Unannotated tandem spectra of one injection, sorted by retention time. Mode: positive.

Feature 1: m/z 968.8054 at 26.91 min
strong (>30%): 686.6714 704.6288 718.7260 785.8464 801.7253 908.2802 909.1041 909.9971 939.3629 950.1317 950.9526
medium (5-30%): 233.1410 423.4331 478.4215 490.5110 493.5788 504.5871 550.0487 597.2926 639.5412 678.5195 681.5080 684.5843 703.5650 712.3574 732.8489 799.8188 808.8476 854.8753 870.7646 886.7328 894.9051 910.7225 922.7710 933.4911 952.2443

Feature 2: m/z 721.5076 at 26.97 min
strong (>30%): 184.0927 702.6964 703.6543
medium (5-30%): 184.9493 265.2802 308.3479 338.3678 339.3185 340.6953 365.3297 371.1804 381.4408 391.2763 397.3744 437.2568 439.4786 442.5330 463.1841 465.2780 485.3876 554.5473 575.6111 597.7596 611.5765 619.6779 623.5989 625.6864 636.2715 637.7882 639.4832 651.6182 660.5718 661.5385 663.5422 675.6378 704.5922

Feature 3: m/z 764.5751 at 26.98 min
strong (>30%): 623.5190 745.6224 746.6143
medium (5-30%): 184.0918 289.1951 339.2771 380.4568 463.3212 467.6699 493.5653 519.4483 521.5477 536.5400 567.3810 577.6049 597.6226 598.6943 605.5821 609.5768 610.6389 622.5190 638.3998 658.7357 663.5779 666.9499 690.5861 693.8147 696.1356 701.7079 704.6593 705.4951 706.7104 720.4658 721.7277 728.7288 747.6561

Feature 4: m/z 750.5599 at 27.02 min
strong (>30%): 626.6273 663.5591 692.6284 707.5969 731.9185 732.8049
medium (5-30%): 184.0877 185.0986 361.2991 364.2633 365.3451 386.3210 387.3314 390.3655 392.4053 409.3483 444.3430 466.3621 495.4802 565.3977 583.2190 592.7693 599.5189 606.6159 609.7158 612.9181 619.3014 627.4553 652.6797 665.4014 682.4942 690.8113 706.5926 714.6056 715.8834 718.6837

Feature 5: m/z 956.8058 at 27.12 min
strong (>30%): 956.8102
medium (5-30%): 478.4076 496.4000 524.4116 657.7039 658.6168 700.6940 718.6072 896.8590 910.9304 938.9532
weak (<5%): 349.3151 475.3489 506.5298 628.7574 644.5241 657.0300 659.5815 683.6174 699.7114 728.8841 746.7017 770.4811 773.9813 782.6004 824.3385 831.0209 852.9126 859.0998 864.9107 884.2322 894.9263 906.1813 938.0272 939.6775 940.5256

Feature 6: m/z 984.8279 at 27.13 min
strong (>30%): 506.3755 702.6429 719.6749 720.6241 731.5374 732.6774 801.8734 924.9119 938.8417 941.7779 965.8940 966.9608
medium (5-30%): 413.2766 478.3400 504.5176 523.4677 637.6527 733.5291 926.8069

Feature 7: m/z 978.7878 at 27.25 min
strong (>30%): 146.9821 773.7396 795.7213
medium (5-30%): 919.7140 978.7947
weak (<5%): 441.2427 461.4718

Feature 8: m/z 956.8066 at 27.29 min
strong (>30%): 956.8160
medium (5-30%): 478.4677 496.4679 657.5776 658.7097 674.6613 692.6478 700.8055 718.6547 746.7548 774.0052 896.5795 897.8134 921.3931 938.7965
weak (<5%): 371.1098 504.9008 506.5282 524.6023 615.7061 616.6108 664.6315 670.8717 672.6849 700.1548 728.8015 771.8608 787.6890 815.8381 830.6793 874.8919 880.9802 898.6866 910.8567 911.6033 937.8630

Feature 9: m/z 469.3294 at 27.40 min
strong (>30%): 329.1878
medium (5-30%): 329.8420 387.1802 409.2985 411.3154 451.4620 452.3839
weak (<5%): 171.0376 213.2675 230.2756 243.2827 283.0317 301.3652 311.3726 317.2340 343.1403 351.2724 407.3026 460.9398

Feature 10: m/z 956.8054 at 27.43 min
strong (>30%): 657.4269 658.6584 672.6979 692.7612 700.6660 718.6549 896.9084 910.6346 938.9707
medium (5-30%): 496.0861 547.5769 590.4544 599.6340 616.6094 627.6647 632.1195 644.6929 673.6296 674.3457 686.5325 699.5873 718.0094 722.7181 727.6167 728.7390 746.6635 798.6877 815.7568 824.6335 833.9796 836.6969 871.5341 912.8984 914.0509 938.2225 940.0414

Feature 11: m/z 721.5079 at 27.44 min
strong (>30%): 184.0751 382.2996 437.1640 663.5411 703.6683
medium (5-30%): 185.1249 351.2514 383.3721 435.4570 453.7250 455.1849 465.1422 471.4092 497.4326 525.7506 539.7520 541.5423 553.3300 554.7130 557.2558 575.3936 579.6421 581.7692 597.6470 622.2695 623.6259 635.6099 636.4691 659.8723 660.9463 661.8068 675.4792 688.7337 689.9906 702.5726 704.6753

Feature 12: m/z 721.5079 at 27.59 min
strong (>30%): 184.0349 437.3054 663.5167 703.5657
medium (5-30%): 175.0539 185.0622 301.2484 335.3030 343.3122 363.1707 365.4032 397.3206 409.3776 426.2560 435.5289 464.9791 467.3625 469.3941 554.3016 581.1050 591.6022 595.4562 597.5471 610.4690 623.6053 633.7565 639.6030 660.6268 661.6459 675.4534 677.9215 678.6194 689.6042 692.4924 702.4843 704.5947

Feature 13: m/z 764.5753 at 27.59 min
strong (>30%): 745.7338 746.7753
medium (5-30%): 184.0509 297.3275 311.3159 493.5312 507.6776 508.5312 509.8178 521.7054 535.6318 537.4852 553.1744 555.6466 579.6384 609.9552 613.1217 623.6946 634.6615 640.6490 663.3836 664.7199 676.6969 679.5255 680.9301 703.6662 704.7510 705.6142 706.5652 707.3917 719.6355 722.5082 727.9268 732.8400 734.9554 747.6855

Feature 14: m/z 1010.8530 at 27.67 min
strong (>30%): 504.3632 728.6551 746.6040 950.8011
medium (5-30%): 522.2164 718.6395 810.7226 825.8174 827.8180 883.9133 910.1097 947.9034 949.5203 951.8719 952.8442 992.2061 993.0173 993.6771
weak (<5%): 445.2636 709.7401 727.7812 754.7716 769.1097 824.9544 826.7889 839.6783 844.1490 921.7873 925.8711 928.4319 930.6643 934.8173 950.1397 955.8158 978.7400 1001.8241

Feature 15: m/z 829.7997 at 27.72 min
strong (>30%): 523.4738 570.5491
medium (5-30%): 95.0858 225.2220 272.2974
weak (<5%): 97.1017 109.1015 111.1173 121.1015 123.1172 135.1173 254.2868 299.2589 571.5519

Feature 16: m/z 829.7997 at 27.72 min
strong (>30%): 523.8262 570.6414 571.3809
medium (5-30%): 569.8199 812.7205

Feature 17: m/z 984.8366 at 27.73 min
strong (>30%): 728.6566 731.6703 746.6642 774.9330 965.7925 966.8299
medium (5-30%): 478.3735 496.3918 652.4903 718.8567 732.6302 733.5641 742.8470 801.7333 910.9337 926.9573 939.8497

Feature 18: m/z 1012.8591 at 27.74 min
strong (>30%): 505.4506 506.4139 522.5444 730.6788 747.8077 748.6953 829.8420 952.9470 994.2324 995.0207
medium (5-30%): 365.2885 372.1892 494.5724 504.3676 573.3311 579.5767 671.6737 673.6097 696.4324 719.8632 729.6727 747.1459 761.6153 788.7697 844.6517 845.6023 854.8414 913.1449 914.9428 930.7811 954.3125 967.0775 968.1013 969.7530 981.9288 984.7532

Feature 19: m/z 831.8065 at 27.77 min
strong (>30%): 570.5711 571.5964 572.5916
medium (5-30%): 523.4650 524.5305 525.5226 814.7606
weak (<5%): 813.8452

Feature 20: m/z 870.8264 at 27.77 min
strong (>30%): 551.7749 811.3391 812.7974 852.9594
medium (5-30%): 184.1530 195.1625 321.1877 356.3384 382.3180 424.8246 446.4569 478.5673 485.3380 544.5953 552.4681 587.7438 603.4835 605.6616 615.4351 632.9907 668.6769 672.7204 680.4307 703.7465 769.4194 825.7482 832.7308 836.7169 851.8182 853.8072
weak (<5%): 333.2556 510.7089 557.5038 565.4632 631.4680 671.7263

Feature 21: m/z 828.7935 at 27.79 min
strong (>30%): 569.8325
medium (5-30%): 523.5293 545.5276 571.5151 572.5172 599.5538
weak (<5%): 546.5400 549.5436 573.5352 600.5395

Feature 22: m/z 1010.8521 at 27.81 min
strong (>30%): 504.4240 746.7144
medium (5-30%): 522.5978 600.7284 672.7767 728.6680 768.9979 772.7479 786.6429 827.9965 894.6629 905.9067 950.1429 950.8856 951.9892 953.0136 966.3799 993.2132
weak (<5%): 400.3981 419.4096 521.4252 532.6537 605.5237 626.5894 776.5847 811.7908 833.7606 834.6927 874.0290 892.1929 922.2137 943.8026 948.8963 965.5470 991.9648 993.9254

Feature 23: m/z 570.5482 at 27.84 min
strong (>30%): 225.1310 272.2691
medium (5-30%): 121.0303 134.9838 149.1677 207.1809 254.2633 271.3113 299.2065 328.3381 496.5645
weak (<5%): 123.1185 125.1472 137.0697 151.1642 158.2068 163.1319 165.1601 253.2339 310.3081

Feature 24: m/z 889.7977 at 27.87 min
strong (>30%): 95.0500 98.8643 111.0447 111.9713 123.9236 184.0750 206.0991 207.8982 230.7606 295.8344 314.3244 323.9930 342.8626 352.1382 441.7405 527.6787 615.7394 633.5527 644.1942 829.7303

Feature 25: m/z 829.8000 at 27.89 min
strong (>30%): 570.6076 571.5724
medium (5-30%): 523.4902 524.5055 573.4796
weak (<5%): 569.7222 572.4501 574.5477 601.5780 813.8946

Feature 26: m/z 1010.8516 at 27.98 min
strong (>30%): 504.5183 728.7663 746.6760 950.9718 951.9710 952.9070 992.1819 993.0115
medium (5-30%): 238.8183 522.3722 550.6597 652.7842 672.6066 695.5516 706.5441 774.5436 782.7599 784.1989 804.6921 827.9058 844.0544 854.8419 867.5846 878.7128 885.0607 898.8895 920.9404 929.3225 935.8945 942.6695 947.8643 950.1049 965.1130 978.4506 993.9164 995.8348

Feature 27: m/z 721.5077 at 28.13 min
strong (>30%): 184.0179 351.3061 352.2476 397.3963 539.5408 661.6017 663.4902 702.6891 703.6371
medium (5-30%): 185.0250 261.2336 338.8430 343.3238 353.2459 364.3742 365.4018 366.4144 367.2254 371.3460 423.3638 429.6508 437.3185 521.4470 554.8066 555.6073 579.4730 595.3679 597.4876 601.7490 617.5876 619.5263 623.6666 639.2134 659.4332 675.5511 704.5117

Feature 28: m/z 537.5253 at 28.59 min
strong (>30%): 281.2119 297.3239 519.4115
medium (5-30%): 99.1387 123.1450 126.9963 141.1283 155.1231 169.2042 183.1685 221.1955 225.2811 239.2512 263.2833 282.3174 299.3160 309.3735 477.2833 479.2470 504.1430 520.2703
weak (<5%): 111.1436 137.1583 151.1951 165.1461 193.1986 211.2358 238.2495 300.0553 339.8124 342.0809 385.3978 455.2457 460.5376 462.4656 463.2935

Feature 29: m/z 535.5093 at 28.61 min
strong (>30%): 127.1257 141.1329 155.1756 219.1595 225.1871 237.2638 263.2418 281.2621 295.2748 453.1485 475.2637 517.4897 518.7032
medium (5-30%): 99.1060 113.1356 123.1317 125.1665 135.1237 137.0285 139.1138 149.1665 151.0728 169.1552 183.1894 249.7750 255.1977 256.3216 267.3099 289.3510 299.3537 339.7434 414.8024 461.4701 474.1969 476.2190 477.3102

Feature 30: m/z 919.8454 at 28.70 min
strong (>30%): 919.8552
medium (5-30%): 415.1206 591.7219 605.9153 615.2944 619.6528 620.7274 632.6677 660.7068 787.6558 829.7861 859.9296 901.8309 902.7924
weak (<5%): 287.1719 462.1109 490.5968 545.6407 568.9108 587.3635 592.6576 631.8782 637.6119 667.3537 679.4451 731.5920 744.7972 752.8257 781.8628 832.8770 862.0240 862.7967 879.1472 882.9376

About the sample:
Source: Homo sapiens
Acquired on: LTQ Orbitrap Velos
Sample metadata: material: cells; treatment: viral protein orf9b plasmid; time: 48 h; strain: HEK293T
Dataset: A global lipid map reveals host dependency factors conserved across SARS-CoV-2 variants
